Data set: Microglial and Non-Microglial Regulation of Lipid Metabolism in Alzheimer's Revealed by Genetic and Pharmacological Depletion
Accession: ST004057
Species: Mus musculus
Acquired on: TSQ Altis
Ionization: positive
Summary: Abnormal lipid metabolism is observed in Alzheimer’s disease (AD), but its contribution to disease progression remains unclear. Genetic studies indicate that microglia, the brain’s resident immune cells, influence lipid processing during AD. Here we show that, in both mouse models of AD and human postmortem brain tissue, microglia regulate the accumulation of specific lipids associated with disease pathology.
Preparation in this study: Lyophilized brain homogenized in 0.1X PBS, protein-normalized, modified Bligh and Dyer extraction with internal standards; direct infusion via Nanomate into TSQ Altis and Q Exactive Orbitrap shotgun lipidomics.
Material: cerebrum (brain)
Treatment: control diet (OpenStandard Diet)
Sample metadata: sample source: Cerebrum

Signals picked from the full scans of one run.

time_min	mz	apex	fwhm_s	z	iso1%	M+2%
0.80	881.3	2.0e5	13	-	-	-
0.80	699.7	1.7e5	14	-	-	-
0.80	589.6	1.7e5	17	-	-	-
0.80	550.9	1.7e5	8	-	-	-
0.80	532.6	1.4e5	11	-	-	-
0.80	563.9	1.0e5	7	-	-	-
0.82	876.7	2.2e5	9	-	-	-
0.82	628.1	2.1e5	21	-	-	-
0.82	626.8	2.1e5	13	-	-	-
0.82	959.2	1.9e5	19	-	-	-
0.82	645.2	1.7e5	7	-	-	-
0.82	654.3	1.6e5	12	-	-	-
0.82	593.0	1.6e5	12	-	-	-
0.82	890.0	1.6e5	14	-	-	-
0.82	664.5	1.5e5	9	-	-	-
0.82	611.3	1.4e5	12	-	-	-
0.82	565.1	1.2e5	7	-	-	-
0.82	519.8	1.1e5	7	-	-	-
0.83	546.9	2.3e5	8	-	-	-
0.83	933.8	2.2e5	35	-	-	-
0.83	953.5	2.2e5	21	-	-	-
0.83	862.0	1.9e5	9	-	-	-
0.83	713.8	1.8e5	13	-	-	-
0.83	658.0	1.7e5	10	-	-	-
0.83	505.4	1.4e5	18	-	-	-
0.85	745.7	2.5e5	28	-	-	-
0.85	823.0	2.4e5	7	-	-	-
0.85	974.4	2.3e5	30	-	-	-
0.85	651.5	2.3e5	32	1	54	-
0.85	918.9	2.3e5	6	-	-	-
0.85	924.4	2.1e5	51	-	-	-
0.85	705.9	1.9e5	21	-	-	-
0.85	511.9	1.8e5	28	-	-	-
0.85	572.9	1.7e5	6	-	-	-
0.85	551.3	1.5e5	6	-	-	-
0.85	606.4	1.3e5	9	-	-	-
0.85	650.6	1.2e5	9	-	-	-
0.85	568.5	1.0e5	9	-	-	-
0.87	645.6	2.2e5	9	-	-	-
0.87	922.1	2.1e5	47	-	-	-
0.87	867.9	2.1e5	10	-	-	-
0.87	626.3	1.8e5	9	-	-	-
0.87	706.8	1.7e5	18	-	-	-
0.87	624.6	1.7e5	16	-	-	-
0.87	619.0	1.6e5	19	-	-	-
0.87	504.1	8.7e4	14	-	-	-
0.89	726.5	2.4e5	19	-	-	-
0.89	908.0	2.3e5	25	-	-	-
0.89	865.8	2.2e5	30	-	-	-
0.89	945.9	2.1e5	50	-	-	-
0.89	998.0	2.0e5	8	-	-	-
0.89	868.7	2.0e5	6	-	-	-
0.89	665.2	1.6e5	8	-	-	-
0.89	609.4	1.4e5	13	-	-	-
0.89	571.4	1.3e5	15	-	-	-
0.89	643.3	1.3e5	7	-	-	-
0.89	564.2	1.3e5	6	-	-	-
0.89	503.0	1.2e5	7	-	-	-
0.89	644.7	1.2e5	13	-	-	-
0.89	519.0	1.1e5	11	-	-	-
0.89	523.9	8.9e4	7	-	-	-
0.90	900.3	2.2e5	21	-	-	-
0.90	989.9	2.0e5	8	-	-	-
0.90	909.9	2.0e5	12	-	-	-
0.90	913.0	1.9e5	8	-	-	-
0.90	981.3	1.8e5	14	-	-	-
0.90	535.0	1.6e5	9	-	-	-
0.90	602.9	1.6e5	12	-	-	-
0.90	658.8	1.6e5	18	-	-	-
0.90	687.6	1.5e5	13	-	-	-
0.90	600.2	1.5e5	12	-	-	-
0.90	581.1	1.4e5	22	-	-	-
0.90	530.9	1.3e5	9	-	-	-
0.90	542.7	1.2e5	9	-	-	-
0.90	530.0	1.2e5	7	-	-	-
0.90	538.2	1.2e5	6	-	-	-
0.90	561.3	1.1e5	7	-	-	-
0.92	701.3	2.5e5	20	-	-	-
0.92	627.2	1.9e5	10	-	-	-
0.92	979.0	1.9e5	17	-	-	-
0.92	926.0	1.8e5	6	-	-	-
0.92	963.5	1.6e5	11	-	-	-
0.92	592.6	1.4e5	9	-	-	-
0.92	535.7	1.4e5	7	-	-	-
0.92	588.1	1.3e5	9	-	-	-
0.92	570.0	1.2e5	14	-	-	-
0.92	562.9	1.2e5	23	-	-	-
0.92	569.1	1.1e5	7	-	-	-
0.94	733.3	2.2e5	19	-	-	-
0.94	667.0	2.0e5	13	-	-	-
0.94	576.0	1.8e5	17	-	-	-
0.94	967.9	1.7e5	10	-	-	-
0.94	649.5	1.6e5	8	-	-	-
0.94	638.0	1.5e5	14	-	-	-
0.94	517.4	1.4e5	16	-	-	-
0.94	636.1	1.3e5	8	-	-	-
0.94	647.1	1.3e5	7	-	-	-
0.94	565.5	1.2e5	7	-	-	-
0.94	552.1	1.2e5	9	-	-	-
0.95	716.3	2.1e5	25	-	-	-
0.95	720.6	2.0e5	7	-	-	-
0.95	665.8	2.0e5	19	-	-	-
0.95	615.8	1.9e5	19	-	-	-
0.95	691.1	1.7e5	13	-	-	-
0.95	654.7	1.7e5	8	-	-	-
0.95	877.1	1.7e5	5	-	-	-
0.95	620.0	1.6e5	18	-	-	-
0.95	663.8	1.6e5	11	-	-	-
0.95	671.8	1.1e5	5	-	-	-
0.95	583.8	9.5e4	4	-	-	-
0.97	941.6	2.2e5	16	-	-	-
0.97	908.8	2.1e5	7	-	-	-
0.97	858.9	2.1e5	12	-	-	-
0.97	729.8	2.0e5	17	-	-	-
0.97	906.3	1.8e5	9	-	-	-
0.97	614.9	1.8e5	28	-	-	-
0.97	869.4	1.8e5	7	-	-	-
0.97	993.0	1.8e5	10	-	-	-
0.97	686.8	1.7e5	8	-	-	-
0.97	656.4	1.6e5	25	-	-	-
0.97	566.9	1.4e5	9	-	-	-
0.97	897.1	1.4e5	4	-	-	-
0.99	911.0	2.0e5	7	-	-	-
0.99	921.1	1.9e5	8	-	-	-
0.99	937.0	1.9e5	5	-	-	-
0.99	621.9	1.5e5	9	-	-	-
5.32	906.4	2.4e5	11	-	-	-
5.36	999.0	2.3e5	9	-	-	-
5.36	954.2	2.2e5	9	-	-	-
5.36	939.1	2.1e5	6	-	-	-
5.37	961.0	2.5e5	8	-	-	-
5.37	987.1	2.2e5	4	-	-	-
5.37	620.6	2.0e5	8	-	-	-
5.40	966.8	2.4e5	23	-	-	-
5.41	974.1	2.4e5	9	-	-	-
5.41	941.0	2.3e5	10	-	-	-
5.42	958.1	2.5e5	10	-	-	-
5.42	993.2	2.3e5	22	-	-	-
5.49	996.0	2.4e5	40	-	-	-
5.49	607.7	1.9e5	10	-	-	-
5.50	992.8	2.3e5	9	-	-	-
5.54	955.3	2.5e5	6	-	-	-
5.56	948.2	2.4e5	4	-	-	-
5.57	900.1	2.1e5	6	-	-	-
5.58	969.2	2.4e5	10	-	-	-
5.61	744.9	2.5e5	8	-	-	-
5.61	960.3	2.4e5	22	-	-	-
5.61	958.9	2.2e5	10	-	-	-
5.62	989.8	2.5e5	22	-	-	-
5.62	947.8	2.2e5	9	-	-	-
5.64	994.8	2.4e5	12	-	-	-
5.65	873.1	2.3e5	9	-	-	-
5.66	962.5	2.4e5	11	-	-	-
5.66	988.9	2.3e5	17	-	-	-
5.70	972.4	2.5e5	36	1	89	-
5.70	949.9	2.3e5	8	-	-	-
5.70	605.9	2.3e5	22	-	-	-
5.73	660.1	2.4e5	23	-	-	-
5.73	997.3	2.0e5	7	-	-	-
5.74	894.8	2.5e5	5	-	-	-
5.74	619.7	2.4e5	6	-	-	-
5.74	962.0	2.2e5	7	-	-	-
5.74	987.2	2.1e5	17	-	-	-
5.76	714.5	2.4e5	14	-	-	-
5.77	956.9	2.5e5	22	-	-	-
5.77	618.6	2.4e5	7	-	-	-
5.78	867.7	2.5e5	16	-	-	-
5.80	715.6	2.5e5	10	-	-	-
5.80	947.4	2.4e5	12	-	-	-
5.80	606.8	2.3e5	14	-	-	-
5.80	984.4	2.3e5	6	-	-	-
5.80	993.1	2.1e5	14	-	-	-
5.80	905.9	1.9e5	9	-	-	-
5.81	866.9	2.4e5	11	-	-	-
5.81	624.8	2.0e5	10	-	-	-
5.82	962.7	2.3e5	5	-	-	-
5.84	600.7	1.6e5	6	-	-	-
5.85	672.8	2.5e5	7	-	-	-
5.85	977.0	2.5e5	32	-	-	-
5.85	877.1	2.5e5	13	-	-	-
5.85	975.1	2.4e5	14	-	-	-
5.85	961.1	2.2e5	5	-	-	-
5.85	646.2	1.3e5	9	-	-	-
5.86	980.7	2.5e5	64	-	-	-
5.86	635.6	2.4e5	14	-	-	-
5.88	853.3	2.5e5	19	-	-	-
5.88	675.9	2.2e5	11	-	-	-
5.88	901.2	2.1e5	7	-	-	-
5.89	963.2	2.4e5	7	-	-	-
5.91	660.7	2.4e5	13	-	-	-
5.91	971.9	2.4e5	17	-	-	-
5.91	649.7	1.8e5	5	-	-	-
5.92	981.5	2.5e5	14	-	-	-
5.92	986.5	2.4e5	15	-	-	-
5.92	974.0	2.3e5	8	-	-	-
5.92	613.1	2.2e5	5	-	-	-
5.92	608.3	1.8e5	23	-	-	-
5.93	921.2	2.5e5	5	-	-	-
5.93	999.6	1.3e5	6	-	-	-
5.95	881.0	2.5e5	11	-	-	-
